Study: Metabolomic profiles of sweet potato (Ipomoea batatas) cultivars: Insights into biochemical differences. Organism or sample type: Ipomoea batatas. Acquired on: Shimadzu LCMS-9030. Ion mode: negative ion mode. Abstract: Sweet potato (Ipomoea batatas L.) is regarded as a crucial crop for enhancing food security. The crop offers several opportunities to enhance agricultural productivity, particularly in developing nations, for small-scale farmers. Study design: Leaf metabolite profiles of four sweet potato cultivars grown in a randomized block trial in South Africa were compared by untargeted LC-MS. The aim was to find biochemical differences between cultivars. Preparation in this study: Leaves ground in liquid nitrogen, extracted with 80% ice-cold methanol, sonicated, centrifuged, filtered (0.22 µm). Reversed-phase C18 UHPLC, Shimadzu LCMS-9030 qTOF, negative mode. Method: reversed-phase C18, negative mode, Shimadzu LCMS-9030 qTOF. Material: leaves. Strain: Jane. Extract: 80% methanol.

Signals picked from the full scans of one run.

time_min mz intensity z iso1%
7.00 885.3702 1.2e3 1 65
7.00 431.4212 1.0e3 - -
7.00 434.2314 1.2e3 - -
7.00 533.1481 1.1e3 - -
7.01 431.3635 2.7e3 1 28
7.01 564.4782 1.9e3 - -
7.01 296.2315 1.1e3 - -
7.01 511.2088 2.7e3 - -
7.02 384.2761 1.4e3 - -
7.02 579.1944 9.9e2 - -
7.02 567.1965 1.4e3 1 28
7.02 593.3903 9.8e2 - -
7.02 749.2963 9.5e2 - -
7.03 431.4682 9.6e2 - -
7.03 519.2734 1.4e3 - -
7.03 431.6540 1.1e3 - -
7.03 563.3212 9.5e2 - -
7.04 353.2008 3.5e3 1 27
7.04 515.7024 1.4e3 - -
7.04 443.3506 2.6e3 - -
7.05 515.2004 2.6e3 - -
7.06 419.2213 3.0e3 1 27
7.06 962.5552 2.0e3 1 56
7.06 565.4630 1.6e3 - -
7.06 617.3066 1.1e3 - -
7.06 633.3231 2.3e3 - -
7.07 762.5303 2.3e3 - -
7.07 849.3728 1.2e3 - -
7.07 768.5244 1.1e3 - -
7.07 616.3026 2.8e3 - -
7.07 531.3183 2.6e3 - -
7.07 760.5329 1.0e3 - -
7.08 651.2811 1.7e3 1 51
7.08 664.2590 1.1e3 - -
7.09 431.3324 1.3e3 - -
7.09 704.2498 9.8e2 - -
7.09 766.5263 2.3e3 - -
7.10 701.3559 2.9e3 1 53
7.10 700.3075 1.1e3 - -
7.10 830.5040 1.1e3 1 70
7.10 638.2658 1.2e3 - -
7.10 764.5285 2.8e3 - -
7.10 567.3410 1.2e3 - -
7.11 443.3449 1.8e3 - -
7.12 595.4193 1.5e3 - -
7.12 564.4889 2.4e3 - -
7.13 579.1565 1.1e3 - -
7.13 312.1723 3.3e3 - -
7.14 621.2371 3.5e3 1 53
7.14 869.3754 1.6e3 - -
7.16 595.9617 2.1e3 - -
7.16 580.4490 1.2e3 - -
7.16 596.0476 1.7e3 2 85
7.16 595.6766 1.2e3 - -
7.16 596.6226 1.1e3 - -
7.16 596.4145 2.7e3 - -
7.16 397.2274 2.5e3 - -
7.16 563.3446 2.4e3 - -
7.16 596.0973 1.8e3 - -
7.16 696.2183 1.7e3 - -
7.16 597.4501 1.5e3 - -
7.17 375.1857 2.1e3 - -
7.17 595.5859 1.2e3 - -
7.17 598.2991 3.5e3 - -
7.17 595.7927 1.2e3 - -
7.17 596.5375 1.2e3 3 121
7.17 597.0669 1.1e3 1 54
7.17 597.0378 9.9e2 - -
7.17 595.5583 2.3e3 - -
7.17 596.1550 1.7e3 - -
7.17 596.7437 1.3e3 - -
7.18 596.0099 2.0e3 1 58
7.18 596.9799 1.2e3 - -
7.18 595.6177 1.2e3 - -
7.18 595.7582 1.6e3 - -
7.18 596.1835 1.3e3 - -
7.18 580.1061 1.0e3 - -
7.19 595.8380 1.5e3 - -
7.19 596.5917 1.2e3 3 113
7.19 596.8336 1.0e3 1 48
7.19 596.9491 1.3e3 - -
7.19 379.1564 9.9e2 - -
7.19 695.2155 3.2e3 - -
7.19 596.1226 2.7e3 - -
7.19 596.0018 1.6e3 - -
7.19 313.1676 1.3e3 - -
7.20 540.3320 2.4e3 - -
7.20 596.2419 1.9e3 - -
7.20 722.2852 1.2e3 - -
7.20 736.2129 1.0e3 - -
7.20 463.2474 2.2e3 - -
7.20 595.8191 1.7e3 - -
7.20 595.8764 1.3e3 3 110
7.20 595.9297 2.1e3 - -
7.20 596.0756 2.0e3 - -
7.20 579.1636 1.5e3 - -
7.20 732.2676 9.4e2 - -
7.21 697.2167 1.3e3 - -
7.21 595.5263 1.3e3 - -
7.21 595.7103 1.2e3 2 113
7.21 580.1346 1.1e3 - -
7.21 595.7957 1.0e3 - -
7.21 715.2534 1.8e3 - -
7.21 595.5912 1.1e3 - -
7.22 595.1840 2.9e3 - -
7.22 596.1351 2.1e3 - -
7.22 507.3304 9.7e2 - -
7.22 271.2281 2.7e3 - -
7.22 735.2089 1.8e3 - -
7.22 637.2335 1.1e3 - -
7.22 596.1499 1.4e3 - -
7.22 597.4091 1.1e3 - -
7.23 506.3259 2.6e3 - -
7.23 595.6740 1.1e3 - -
7.23 653.2495 1.5e3 - -
7.23 596.1914 1.5e3 - -
7.23 595.6106 1.5e3 1 50
7.23 595.6983 1.3e3 - -
7.23 749.2250 1.3e3 - -
7.23 596.8953 1.2e3 - -
7.24 596.5726 1.2e3 - -
7.24 596.8046 9.9e2 - -
7.24 457.3727 9.7e2 - -
7.24 596.2500 9.4e2 - -
7.24 596.9866 1.6e3 - -
7.24 597.1743 1.0e3 - -
7.25 596.1015 1.3e3 - -
7.25 595.9473 1.0e3 - -
7.25 596.4409 3.1e3 1 32
7.25 595.8981 1.2e3 - -
7.25 597.0341 1.0e3 - -
7.25 597.0092 1.3e3 - -
7.26 596.1307 2.0e3 - -
7.26 805.2065 1.8e3 1 64
7.26 580.4301 1.6e3 - -
7.26 799.2534 9.5e2 - -
7.26 595.4368 3.8e3 - -
7.26 596.4496 2.5e3 - -
7.26 731.2655 2.2e3 - -
7.26 596.1642 1.5e3 - -
7.26 665.2826 1.3e3 - -
7.27 533.2898 2.8e3 1 35
7.27 579.1570 1.7e3 - -
7.27 580.1346 1.2e3 - -
7.27 423.1472 9.4e2 - -
7.27 719.2583 2.5e3 - -
7.27 493.1362 2.0e3 - -
7.27 112.9853 1.7e3 - -
7.27 192.9288 9.9e2 - -
7.28 951.4791 2.6e3 1 85
7.28 406.1458 1.9e3 1 42
7.28 579.1981 1.4e3 - -
7.28 422.1424 9.8e2 - -
7.28 375.1486 1.8e3 - -
7.28 561.1241 1.2e3 - -
7.28 567.2854 1.0e3 - -
7.28 599.4115 9.4e2 - -
7.29 657.3690 2.6e3 1 51
7.29 595.4535 2.5e3 - -
7.29 132.9230 1.9e3 - -
7.29 425.2706 1.9e3 1 34
7.29 422.2309 1.7e3 - -
7.29 248.9605 1.5e3 - -
7.29 720.2631 1.2e3 - -
7.29 464.1517 3.4e3 1 37
7.29 144.9231 2.3e3 - -
7.29 569.2115 1.9e3 1 34
7.29 535.3867 1.8e3 1 39
7.29 136.8916 1.6e3 - -
7.29 434.1859 1.1e3 - -
7.29 696.3708 1.8e3 1 43
7.29 434.3505 1.4e3 - -
7.29 476.8862 1.4e3 - -
7.29 323.1895 1.3e3 - -
7.29 339.2003 1.2e3 - -
7.29 685.4830 1.0e3 - -
7.30 475.2629 2.1e3 - -
7.30 477.1562 1.6e3 - -
7.30 477.6341 1.2e3 2 88
7.30 709.4824 1.1e3 - -
7.30 477.0817 1.0e3 - -
7.30 476.4862 1.6e3 - -
7.30 395.2215 1.2e3 - -
7.30 477.7898 1.2e3 - -
7.30 534.2379 1.1e3 - -
7.30 738.5095 1.0e3 - -
7.30 478.0732 1.0e3 - -
7.30 477.7162 9.9e2 3 54
7.30 445.3872 2.8e3 - -
7.30 434.3782 1.9e3 - -
7.30 612.2541 1.7e3 1 39
7.30 476.8018 1.7e3 3 101
7.30 477.8146 1.6e3 - -
7.30 476.5679 1.6e3 - -
7.30 445.1314 1.3e3 - -
7.30 477.5796 1.3e3 1 49
7.30 477.6083 1.2e3 - -
7.31 476.5995 1.1e3 - -
7.31 434.1015 9.6e2 - -
7.31 434.5538 9.4e2 - -
7.31 910.5237 3.1e3 1 62
7.31 445.8097 2.3e3 - -
7.31 502.2277 1.9e3 - -
7.31 476.5168 1.6e3 - -
7.31 477.7637 1.4e3 1 50
7.31 476.9155 1.4e3 - -
7.31 476.8240 1.3e3 - -
7.31 579.2069 1.1e3 - -
7.32 278.2211 3.1e3 - -
7.32 867.4813 2.1e3 1 46
7.32 477.0270 2.0e3 - -
7.32 434.3336 1.6e3 - -
7.32 476.6259 1.4e3 - -
7.32 477.8693 1.4e3 - -
7.32 477.6592 1.3e3 - -
7.32 433.6692 9.9e2 - -
7.32 485.2789 1.3e3 - -
7.32 477.7374 1.3e3 - -
7.32 546.2763 1.2e3 - -
7.32 477.1701 1.2e3 3 70
7.32 575.2611 1.1e3 - -
7.32 477.9665 1.1e3 - -
7.32 477.9335 1.0e3 - -
7.32 399.1169 9.5e2 - -
7.32 559.2018 1.8e3 1 55
7.32 477.9003 1.3e3 - -
7.32 481.4588 1.2e3 - -
7.32 434.6788 1.1e3 - -
7.32 477.1056 1.1e3 - -
7.33 477.2117 1.8e3 - -
7.33 446.4683 1.5e3 - -
7.33 279.1657 1.4e3 - -
7.33 482.3747 2.9e3 - -
7.33 476.9041 2.6e3 - -
7.33 953.5671 2.2e3 1 68
7.33 607.2011 2.1e3 - -
7.33 923.5263 1.8e3 - -
7.33 481.3620 1.4e3 - -
7.33 482.1944 1.2e3 - -
7.33 575.1995 1.1e3 - -
7.33 433.8353 1.0e3 - -
7.33 447.9826 9.4e2 - -
7.34 445.6209 2.2e3 - -
7.34 503.1958 2.1e3 1 32
7.34 447.6390 1.7e3 - -
7.34 476.8627 1.6e3 - -
7.34 443.3448 1.6e3 - -
7.34 477.6886 1.4e3 - -
7.34 450.2692 1.1e3 - -
7.34 481.1822 9.4e2 - -
7.34 944.5058 3.7e3 - -
7.34 446.6468 3.6e3 2 43
7.34 446.6721 3.3e3 3 51
7.34 446.0693 3.2e3 2 83
7.34 477.0594 2.5e3 - -
7.34 446.1463 2.4e3 - -
7.34 476.6931 1.9e3 - -
7.34 447.0361 1.9e3 - -
7.34 447.1735 1.7e3 1 33
7.34 117.9281 1.3e3 - -
7.34 446.7464 3.1e3 - -
7.34 922.5237 2.6e3 - -
7.34 595.1774 2.3e3 - -
7.34 476.7546 1.6e3 - -
7.34 597.1770 1.4e3 - -
7.34 448.0465 1.3e3 - -
7.34 478.1739 1.2e3 - -
7.35 446.3940 3.2e3 - -
7.35 446.4947 3.0e3 - -
7.35 482.4089 2.6e3 - -
7.35 482.1171 1.8e3 - -
7.35 534.1645 1.7e3 1 42
7.35 447.6694 1.5e3 2 38
7.35 447.5246 1.3e3 - -
7.35 481.5455 1.2e3 - -
7.35 443.9107 9.7e2 - -
7.35 505.1949 9.6e2 - -
7.35 216.8537 9.4e2 - -
7.35 445.9474 3.4e3 - -
7.35 446.1733 3.1e3 - -
7.35 579.1944 2.5e3 - -
7.35 447.0691 2.2e3 - -
7.35 565.1925 1.8e3 - -
7.35 482.7501 1.4e3 - -
7.35 446.9199 1.4e3 - -
7.35 974.4052 1.3e3 - -
7.35 443.5075 1.1e3 - -
7.35 434.3502 1.0e3 - -
7.35 482.9530 1.0e3 - -
7.35 447.8098 9.7e2 - -
7.36 446.6978 3.2e3 2 51
7.36 481.1894 1.5e3 3 82
7.36 447.6921 1.4e3 - -
7.36 446.3462 3.0e3 1 37
7.36 445.6039 2.8e3 - -
7.36 446.5470 2.2e3 - -
7.36 481.7228 1.8e3 - -
7.36 476.3839 1.8e3 - -
7.36 966.5862 1.8e3 - -
7.36 902.4690 1.7e3 - -
7.36 507.1466 1.6e3 - -
7.36 574.2101 1.6e3 - -
7.36 482.0878 1.4e3 - -
7.36 806.3858 1.3e3 - -
7.36 596.4081 1.1e3 - -
7.36 649.1988 1.1e3 - -
7.36 447.8417 1.0e3 - -
7.37 446.7740 3.0e3 - -
7.37 445.8818 2.9e3 - -
7.37 447.0994 2.5e3 - -
7.37 586.1628 2.1e3 - -
7.37 477.0789 1.2e3 - -
7.37 482.8879 1.1e3 - -
7.37 407.3337 1.1e3 - -
7.37 446.4225 2.8e3 - -
7.37 446.3212 2.5e3 - -
7.37 546.2821 2.1e3 - -
7.37 447.5801 2.0e3 2 56
7.37 585.1554 1.8e3 - -
7.37 607.1993 1.6e3 - -
7.37 961.3654 1.5e3 - -
7.37 482.0375 1.5e3 - -
7.37 447.4976 1.4e3 - -
7.37 482.8268 1.3e3 3 71
7.37 613.1495 1.3e3 - -
7.37 476.8325 1.1e3 - -
7.37 561.1580 1.1e3 - -
7.37 407.3439 1.1e3 - -
7.37 901.4638 2.9e3 - -
7.37 446.8369 2.7e3 - -
7.37 916.5052 2.3e3 - -
7.37 945.5088 2.0e3 - -
7.37 442.2556 1.3e3 - -
7.37 564.1810 1.3e3 - -
7.37 447.7836 1.2e3 - -
7.37 279.1604 1.1e3 - -
7.37 549.1609 1.0e3 - -
7.37 481.8084 1.0e3 - -
7.38 446.6000 3.2e3 - -
7.38 980.5286 1.9e3 - -
7.38 600.1618 1.9e3 1 45
7.38 481.9647 1.8e3 - -
7.38 447.6098 1.7e3 - -
7.38 200.8586 1.3e3 - -
7.38 595.4505 1.1e3 - -
7.38 482.5937 1.1e3 - -
7.38 434.3329 1.0e3 - -
7.38 482.7045 1.0e3 - -
7.38 482.6459 9.7e2 - -
7.38 482.0623 9.4e2 - -
7.38 927.5028 3.0e3 1 58
7.38 481.9183 1.9e3 1 51
7.38 447.5467 1.5e3 - -
7.38 515.2298 1.4e3 - -
7.38 482.5655 1.1e3 - -
7.38 477.1087 9.5e2 - -
7.39 583.1866 3.3e3 - -
7.39 482.6755 1.5e3 - -
7.39 546.2713 1.3e3 - -
7.39 884.5084 1.0e3 1 85
7.39 546.2983 1.0e3 - -
7.39 595.4141 2.7e3 - -
7.39 477.3900 2.3e3 - -
7.39 446.8676 1.9e3 - -
7.39 482.7221 1.8e3 - -
7.39 446.9713 1.7e3 - -
7.39 477.8405 1.4e3 - -
7.39 446.9433 1.4e3 - -
7.39 433.3348 1.3e3 - -
7.39 476.8830 1.2e3 - -
7.39 975.4087 1.2e3 - -
7.39 482.7769 1.1e3 - -
7.39 446.7213 3.3e3 - -
7.39 543.2138 2.9e3 - -
7.39 481.4906 2.7e3 - -
7.39 446.0982 2.5e3 - -
7.39 482.8009 1.7e3 - -
7.39 278.1309 1.4e3 - -
7.39 986.5086 1.1e3 - -
7.39 890.4876 9.5e2 - -
7.40 482.1920 1.4e3 - -
7.40 937.4859 1.2e3 - -
7.40 566.1347 2.8e3 1 43
7.40 555.2109 2.0e3 - -
7.40 481.8914 1.7e3 - -
7.40 446.8950 1.3e3 - -
7.40 481.6031 1.2e3 - -
7.40 482.7043 9.8e2 - -
7.41 446.8035 2.9e3 - -
7.41 599.1705 1.8e3 - -
7.41 443.3095 1.3e3 - -
7.41 445.5547 1.3e3 - -
7.41 556.1224 1.8e3 - -
7.41 476.1681 1.8e3 - -
7.41 448.1153 1.2e3 - -
7.41 482.8557 1.1e3 3 78
7.41 482.1987 9.8e2 - -
7.41 445.9233 3.5e3 - -
7.41 446.0725 2.9e3 - -
7.41 555.9709 1.9e3 1 48
